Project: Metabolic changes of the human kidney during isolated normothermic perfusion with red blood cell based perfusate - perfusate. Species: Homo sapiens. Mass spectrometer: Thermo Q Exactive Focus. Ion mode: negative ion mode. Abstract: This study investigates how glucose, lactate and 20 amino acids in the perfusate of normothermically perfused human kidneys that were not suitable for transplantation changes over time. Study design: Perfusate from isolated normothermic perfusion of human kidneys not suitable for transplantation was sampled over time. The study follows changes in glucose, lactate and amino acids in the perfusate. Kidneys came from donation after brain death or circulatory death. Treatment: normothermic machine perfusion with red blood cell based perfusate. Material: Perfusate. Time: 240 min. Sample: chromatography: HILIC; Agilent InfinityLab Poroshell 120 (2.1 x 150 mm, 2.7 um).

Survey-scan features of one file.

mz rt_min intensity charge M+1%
555.343 11.76 2.9e5 - -
76.979 11.76 2.8e5 - -
372.902 11.76 1.7e6 - -
703.848 11.76 5.0e5 - -
966.785 11.76 4.8e5 - -
791.327 11.76 3.0e5 2 136
625.855 11.76 2.9e5 - -
975.296 11.76 2.9e5 - -
350.744 11.77 5.3e5 - -
174.906 11.77 4.8e5 - -
426.020 11.77 3.5e5 - -
157.949 11.77 1.5e6 - -
372.879 11.77 5.1e5 - -
80.974 11.78 2.3e6 - -
726.791 11.78 7.2e5 - -
703.348 11.78 3.0e5 - -
463.044 11.78 5.1e5 - -
582.803 11.78 3.3e5 - -
704.849 11.78 3.2e5 - -
156.999 11.78 3.0e5 - -
350.739 11.79 4.2e5 - -
554.843 11.79 3.4e5 1 30
995.327 11.79 3.0e5 - -
80.974 11.79 2.2e6 - -
156.894 11.79 3.3e5 - -
174.893 11.80 1.8e6 - -
158.950 11.80 1.4e6 - -
175.017 11.81 2.1e6 - -
548.866 11.82 7.4e5 - -
284.896 11.83 4.7e5 - -
78.958 11.83 1.9e6 - -
78.959 11.85 1.2e6 - -
462.042 11.85 3.4e6 - -
332.910 11.85 3.9e5 - -
392.876 11.86 2.7e6 - -
252.933 11.87 7.3e5 - -
275.881 11.87 5.6e5 - -
234.923 11.87 1.8e6 - -
274.881 11.88 4.8e6 - -
272.887 11.89 2.7e5 - -
174.892 11.89 1.2e6 - -
73.029 11.91 7.0e5 - -
78.958 11.92 1.2e6 - -
175.020 11.93 8.6e5 - -
120.038 11.95 8.1e5 - -
78.958 11.99 1.1e6 - -
115.007 11.99 3.1e5 - -
88.988 12.02 6.0e5 - -
78.958 12.05 9.3e5 - -
305.875 12.06 4.4e5 - -
88.988 12.06 5.9e5 - -
157.994 12.11 7.1e5 - -
390.873 12.11 3.6e5 - -
239.016 12.11 5.9e5 1 9
564.840 12.12 1.4e6 - -
78.958 12.12 7.6e5 - -
115.007 12.13 2.7e5 - -
174.896 12.13 6.8e5 - -
388.876 12.15 5.8e6 - -
175.019 12.15 6.6e5 - -
444.076 12.15 3.8e5 - -
602.795 12.15 3.7e5 - -
174.892 12.16 4.1e5 - -
78.958 12.18 7.4e5 - -
175.020 12.18 5.1e5 - -
88.988 12.19 4.9e5 - -
174.894 12.20 5.7e5 - -
142.975 12.21 3.5e5 - -
156.990 12.21 2.6e7 1 4
212.912 12.21 1.6e7 - -
272.933 12.21 3.0e6 1 4
310.889 12.21 2.1e6 - -
214.910 12.21 1.1e6 - -
308.900 12.21 8.3e5 - -
78.958 12.21 7.0e5 - -
175.017 12.22 5.6e5 - -
174.892 12.22 3.8e5 - -
499.998 12.22 3.2e5 - -
426.832 12.23 1.1e6 - -
312.887 12.23 2.9e5 - -
254.967 12.24 2.8e5 - -
88.988 12.25 4.4e5 - -
115.007 12.25 2.7e5 - -
158.989 12.26 2.0e6 - -
158.970 12.26 6.2e5 - -
78.958 12.26 5.8e5 - -
175.018 12.28 5.5e5 - -
137.996 12.29 6.6e5 - -
175.021 12.29 3.4e5 - -
448.814 12.31 2.7e5 - -
191.019 12.33 5.0e6 1 7
291.083 12.33 1.8e6 1 8
410.858 12.33 1.5e6 - -
288.072 12.33 1.3e6 1 11
174.895 12.33 4.7e5 - -
548.866 12.33 4.3e5 1 7
121.029 12.34 4.2e5 - -
175.060 12.35 7.4e5 1 10
165.019 12.35 1.8e6 1 9
239.016 12.35 6.8e5 1 6
78.959 12.35 5.3e5 - -
195.051 12.36 2.3e6 1 6
294.915 12.36 4.3e6 1 3
196.983 12.36 5.5e5 - -
372.902 12.37 5.6e6 1 3
238.994 12.37 1.4e6 1 9
432.840 12.37 8.8e5 - -
316.897 12.37 6.7e5 - -
292.926 12.37 6.7e5 1 8
570.848 12.37 2.8e5 - -
376.918 12.38 9.3e5 - -
484.024 12.38 4.6e5 1 17
257.963 12.38 3.3e5 - -
514.843 12.38 3.1e5 - -
262.955 12.38 5.6e5 - -
141.060 12.38 4.2e5 - -
458.921 12.38 3.8e5 - -
174.893 12.38 3.3e5 - -
78.958 12.40 5.3e5 - -
344.957 12.41 2.8e5 - -
320.996 12.42 1.0e6 - -
278.986 12.42 7.2e5 - -
360.988 12.42 3.7e5 1 13
394.884 12.44 4.0e6 - -
175.017 12.44 3.2e5 - -
256.959 12.44 9.8e6 - -
416.866 12.44 2.9e6 - -
78.958 12.44 5.2e5 - -
403.000 12.44 4.3e5 - -
398.900 12.44 3.4e5 - -
196.938 12.45 4.7e7 - -
141.063 12.45 6.6e5 1 6
198.943 12.46 6.0e5 - -
197.942 12.46 5.6e5 - -
140.971 12.47 7.7e5 - -
141.061 12.48 8.9e5 - -
178.972 12.48 3.5e5 - -
141.063 12.49 7.8e5 - -
78.958 12.49 4.6e5 - -
140.972 12.50 8.3e5 - -
154.062 12.50 4.6e5 - -
264.926 12.50 4.2e5 - -
194.906 12.52 1.9e6 - -
117.928 12.52 6.9e5 - -
141.017 12.53 3.7e8 - -
278.941 12.53 2.6e7 - -
360.944 12.53 7.8e6 1 7
300.923 12.53 3.9e6 - -
306.026 12.53 1.6e6 - -
498.869 12.53 1.2e6 - -
450.084 12.53 8.2e5 - -
532.087 12.53 3.4e5 - -
438.848 12.53 2.8e5 - -
464.929 12.53 1.7e6 1 9
368.081 12.53 1.1e6 - -
524.950 12.53 8.7e5 1 12
340.915 12.53 6.4e5 - -
404.908 12.53 5.1e5 - -
291.007 12.53 4.7e5 - -
628.934 12.53 4.3e5 1 11
520.851 12.53 3.9e5 - -
510.106 12.53 3.1e5 1 21
101.981 12.54 6.3e5 - -
142.996 12.55 2.4e6 - -
78.958 12.55 3.8e5 - -
223.020 12.56 4.3e7 1 7
305.022 12.56 2.0e7 - -
263.012 12.56 7.7e6 - -
116.928 12.56 6.0e6 - -
442.947 12.56 3.3e6 1 9
382.926 12.56 2.4e6 1 7
546.932 12.56 9.1e5 - -
580.872 12.56 5.5e5 - -
280.945 12.56 4.5e5 - -
574.993 12.56 4.3e5 1 18
450.979 12.56 3.9e5 - -
307.027 12.56 3.6e5 - -
195.905 12.56 3.4e5 - -
602.853 12.56 2.9e5 - -
486.912 12.56 3.1e5 - -
127.001 12.57 4.0e6 - -
143.021 12.57 3.1e6 1 6
368.976 12.57 6.7e5 1 11
114.934 12.57 3.3e5 - -
181.009 12.58 1.6e7 - -
155.032 12.58 4.0e5 - -
346.018 12.58 3.9e5 - -
551.031 12.58 3.8e5 - -
509.021 12.58 3.5e5 - -
142.020 12.59 1.7e7 - -
141.061 12.59 8.7e5 1 7
225.024 12.59 5.2e5 - -
133.051 12.59 4.3e5 - -
387.025 12.59 5.4e6 1 11
345.015 12.59 4.1e6 - -
328.984 12.59 2.2e6 - -
410.987 12.59 1.5e6 1 13
469.029 12.59 1.4e6 - -
428.102 12.59 1.4e6 - -
427.018 12.59 1.2e6 - -
172.958 12.59 1.2e6 - -
279.945 12.59 8.5e5 - -
492.990 12.59 6.2e5 - -
224.999 12.59 4.2e5 - -
151.026 12.59 2.7e5 - -
87.009 12.60 8.6e5 - -
209.004 12.60 6.2e5 - -
122.022 12.60 2.0e6 - -
141.062 12.60 8.5e5 1 7
99.006 12.61 1.1e7 - -
247.984 12.61 2.7e5 - -
140.972 12.62 9.0e5 - -
166.993 12.62 2.9e5 - -
78.958 12.63 4.1e5 - -
246.981 12.64 4.7e6 - -
182.012 12.64 7.1e5 - -
264.016 12.64 5.1e5 - -
270.942 12.64 4.4e5 - -
352.945 12.64 3.6e5 - -
141.061 12.65 8.8e5 - -
286.973 12.65 9.9e5 1 8
158.939 12.66 8.1e5 - -
140.972 12.66 8.8e5 - -
141.061 12.67 8.2e5 - -
140.973 12.68 6.0e5 - -
78.958 12.69 5.0e5 - -
146.966 12.70 1.1e6 - -
140.970 12.70 5.7e5 - -
144.975 12.74 4.1e5 - -
204.970 12.74 1.6e6 - -
302.902 12.74 3.1e5 - -
258.986 12.76 3.8e5 - -
258.913 12.76 1.1e6 - -
78.958 12.79 4.0e5 - -
162.960 12.79 4.2e5 - -
176.983 12.81 9.4e5 - -
236.931 12.81 6.8e5 - -
100.985 12.82 9.4e5 - -
218.920 12.83 3.8e5 - -
140.973 12.88 3.7e5 - -
141.063 12.88 3.4e5 - -
115.007 12.88 2.7e5 - -
146.045 12.91 6.7e5 - -
78.958 12.92 3.5e5 - -
175.060 12.94 9.1e5 - -
357.103 12.94 3.9e5 - -
147.030 12.94 3.7e5 - -
121.029 12.94 4.4e5 - -
174.895 12.94 2.8e5 - -
289.104 12.96 2.7e5 1 14
165.019 12.97 2.3e6 1 8
80.975 12.97 2.8e5 - -
315.041 12.97 3.6e5 1 13
192.023 12.98 2.7e5 1 22
291.083 13.01 1.9e6 - -
288.072 13.01 1.8e6 1 10
78.958 13.02 3.7e5 - -
174.894 13.02 2.8e5 - -
191.019 13.03 4.0e6 - -
115.007 13.03 2.7e5 - -
175.018 13.05 3.0e5 - -
216.853 13.06 4.3e5 - -
121.031 13.06 4.3e5 - -
78.958 13.06 3.2e5 - -
174.895 13.07 2.9e5 - -
78.958 13.11 3.3e5 - -
129.019 13.14 2.8e5 - -
121.031 13.17 4.0e5 - -
78.958 13.25 2.9e5 - -
78.958 13.29 2.9e5 - -
175.019 13.30 2.9e5 - -
121.031 13.34 4.6e5 - -
462.042 13.34 9.5e5 - -
350.920 13.43 8.1e6 - -
78.958 13.43 2.9e5 - -
175.017 13.43 2.7e5 - -
78.958 13.45 3.0e5 - -
174.895 13.47 2.7e5 - -
78.958 13.61 3.0e5 - -
526.884 13.66 2.7e5 1 6
216.853 14.04 3.4e5 - -
216.853 14.36 2.7e5 - -
216.853 14.59 1.5e6 - -
294.831 14.59 2.8e5 1 24
96.969 14.63 3.2e5 - -
216.853 14.88 2.9e5 - -
216.853 15.18 3.0e5 - -
216.853 15.39 4.7e5 - -
216.853 15.45 1.4e6 - -
217.854 15.45 2.9e5 - -
294.831 15.45 2.9e5 1 29
216.853 15.54 4.5e5 - -
216.853 15.98 7.0e5 - -
184.136 16.04 1.2e6 - -
216.853 16.15 7.1e5 - -
216.853 16.30 1.6e6 - -
294.831 16.30 3.9e5 1 25
217.854 16.30 3.4e5 - -
145.098 16.30 1.2e6 - -
173.009 16.30 8.1e5 - -
235.973 16.52 3.9e5 - -
216.853 16.53 2.7e6 - -
294.831 16.53 5.9e5 1 26
217.854 16.53 5.8e5 1 3
392.876 16.72 3.6e5 - -
120.038 16.80 9.5e5 - -
216.853 16.85 1.6e6 - -
294.831 16.85 3.8e5 1 27
217.853 16.85 3.5e5 - -
216.853 16.93 9.4e5 - -
274.882 17.09 6.6e6 - -
216.853 17.09 3.9e6 - -
294.831 17.09 9.9e5 1 27
217.854 17.09 8.4e5 - -
275.882 17.09 6.4e5 - -
214.859 17.09 3.6e5 - -
216.853 17.32 3.9e6 - -
294.831 17.32 1.0e6 1 24
217.854 17.32 8.6e5 - -
214.859 17.32 3.9e5 - -
216.853 17.43 1.7e6 - -
294.831 17.43 4.2e5 1 25
217.853 17.43 3.6e5 - -
121.031 17.48 6.3e5 - -
216.853 17.77 1.9e6 - -
294.831 17.77 4.2e5 1 27
217.853 17.77 3.9e5 - -
216.853 17.95 2.4e6 - -
294.831 17.95 5.4e5 1 28
217.854 17.95 4.5e5 1 4
216.853 18.06 2.0e6 - -
294.831 18.06 4.6e5 1 22
217.854 18.06 4.1e5 - -
119.035 18.08 2.0e7 - -
96.969 18.11 2.7e5 - -
216.853 18.16 3.0e6 - -
294.831 18.16 6.6e5 1 25
217.854 18.16 6.1e5 1 4
214.859 18.16 2.8e5 - -
112.985 18.42 6.4e5 - -
216.853 18.43 4.9e6 - -
217.853 18.43 1.1e6 - -
294.830 18.43 1.1e6 1 25
214.859 18.43 4.7e5 - -
334.848 18.43 3.5e5 1 16
158.939 18.43 2.7e5 - -
227.005 18.55 1.2e6 - -
156.001 18.61 4.5e5 - -
352.858 18.70 4.1e5 - -
155.001 18.75 8.7e6 - -
166.983 18.75 2.2e6 - -
347.102 18.84 1.5e6 1 9
312.900 18.84 3.9e5 - -
234.923 18.85 2.4e6 - -
252.934 18.85 2.1e6 - -
330.911 18.86 7.4e5 - -
343.994 18.94 3.0e5 - -
348.095 18.96 7.6e5 - -
156.998 19.04 3.2e5 - -
315.041 19.14 1.0e6 1 10
196.903 19.29 5.4e5 - -
284.919 19.29 4.7e5 - -
291.083 19.29 9.7e5 - -
192.911 19.29 5.9e5 - -
194.906 19.32 1.2e7 - -
288.073 19.32 2.3e6 1 9
195.905 19.32 2.0e6 - -
272.883 19.32 9.5e5 - -
166.054 19.58 3.6e6 1 5
247.990 19.99 4.0e5 - -
286.078 20.15 8.2e6 - -
287.081 20.23 7.2e5 - -
172.958 20.25 9.9e5 - -
94.980 20.44 4.5e6 - -
235.953 20.50 9.5e5 - -
116.928 21.46 3.7e6 - -
115.007 21.96 8.5e5 - -
117.929 21.99 4.5e5 - -
135.971 22.24 3.8e5 - -
138.013 22.33 4.0e5 - -
248.973 22.41 2.7e5 - -
200.119 22.61 5.2e5 - -
163.087 22.61 3.9e5 - -
255.233 22.69 2.7e6 1 18
186.103 22.69 1.7e6 - -
147.092 22.70 8.9e5 - -
212.075 22.70 5.1e6 - -
216.853 22.70 1.2e6 - -
149.108 22.70 3.2e5 - -
134.894 22.77 1.9e6 - -
109.040 22.77 3.4e5 - -
158.072 22.82 6.4e5 - -
136.891 22.82 5.2e5 - -
117.004 22.85 3.7e5 - -
349.073 22.90 3.6e5 - -
182.093 22.91 8.2e5 - -
283.264 22.95 1.4e6 - -
149.072 22.95 3.6e5 - -
73.029 22.98 8.3e5 - -
146.966 22.99 6.4e5 - -
213.078 22.99 5.4e5 1 3
161.913 22.99 4.4e5 - -
82.030 23.00 2.3e6 - -
115.007 23.00 1.0e6 - -
133.077 23.00 3.9e5 - -
